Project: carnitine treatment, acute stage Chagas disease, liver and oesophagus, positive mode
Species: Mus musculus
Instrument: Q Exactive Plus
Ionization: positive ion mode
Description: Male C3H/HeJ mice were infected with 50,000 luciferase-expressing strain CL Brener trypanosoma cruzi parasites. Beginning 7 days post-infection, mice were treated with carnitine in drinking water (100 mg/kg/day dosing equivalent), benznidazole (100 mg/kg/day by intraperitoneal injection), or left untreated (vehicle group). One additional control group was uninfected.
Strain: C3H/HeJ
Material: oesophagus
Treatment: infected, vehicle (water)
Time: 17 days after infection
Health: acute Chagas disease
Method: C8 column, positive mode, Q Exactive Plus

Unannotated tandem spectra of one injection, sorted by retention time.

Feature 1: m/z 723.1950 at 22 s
```
381.078 (100)
379.120 (18)
365.105 (16)
382.082 (14)
198.986 (9)
407.102 (8)
104.107 (6)
155.018 (6)
245.050 (5)
625.119 (4)
383.077 (4)
222.985 (4)
185.029 (4)
343.026 (4)
283.006 (4)
227.040 (3)
380.122 (3)
366.108 (3)
```

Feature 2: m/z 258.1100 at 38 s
```
104.107 (100)
258.110 (27)
125.000 (24)
86.097 (20)
184.073 (10)
60.081 (8)
105.110 (5)
98.984 (4)
```

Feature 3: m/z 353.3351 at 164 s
```
85.029 (100)
353.335 (46)
285.205 (5)
86.032 (4)
```

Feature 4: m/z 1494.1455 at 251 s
```
184.073 (100)
125.000 (21)
734.567 (13)
760.581 (10)
1494.142 (9)
735.571 (5)
185.077 (4)
761.585 (3)
```

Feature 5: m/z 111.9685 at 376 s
```
87.004 (100)
88.004 (16)
96.009 (16)
77.999 (15)
72.938 (14)
110.060 (11)
97.010 (8)
89.002 (6)
70.029 (5)
90.948 (4)
98.007 (3)
```

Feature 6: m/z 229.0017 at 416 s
```
84.960 (100)
207.024 (95)
56.965 (82)
201.007 (77)
67.055 (74)
182.096 (67)
219.017 (65)
172.952 (62)
113.964 (60)
109.101 (57)
128.951 (55)
69.070 (54)
57.071 (53)
95.086 (53)
81.070 (51)
91.055 (50)
182.996 (47)
84.081 (44)
210.985 (43)
55.935 (42)
55.055 (42)
105.070 (42)
```

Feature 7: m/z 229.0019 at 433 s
```
207.024 (100)
201.007 (91)
84.960 (85)
56.965 (79)
219.017 (79)
172.952 (77)
67.055 (68)
81.070 (67)
95.086 (62)
128.951 (61)
182.096 (60)
210.985 (59)
84.081 (57)
154.941 (57)
105.070 (55)
55.055 (49)
69.070 (48)
109.101 (47)
91.055 (45)
182.997 (44)
189.007 (42)
84.045 (42)
```

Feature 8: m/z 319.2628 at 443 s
```
319.262 (100)
93.070 (52)
81.070 (48)
95.086 (43)
67.055 (43)
121.101 (40)
107.086 (31)
119.086 (27)
79.055 (26)
105.070 (23)
135.117 (22)
287.236 (22)
91.055 (21)
109.101 (20)
147.117 (20)
133.101 (19)
55.055 (17)
69.070 (15)
269.225 (14)
161.132 (14)
131.085 (13)
203.180 (12)
```
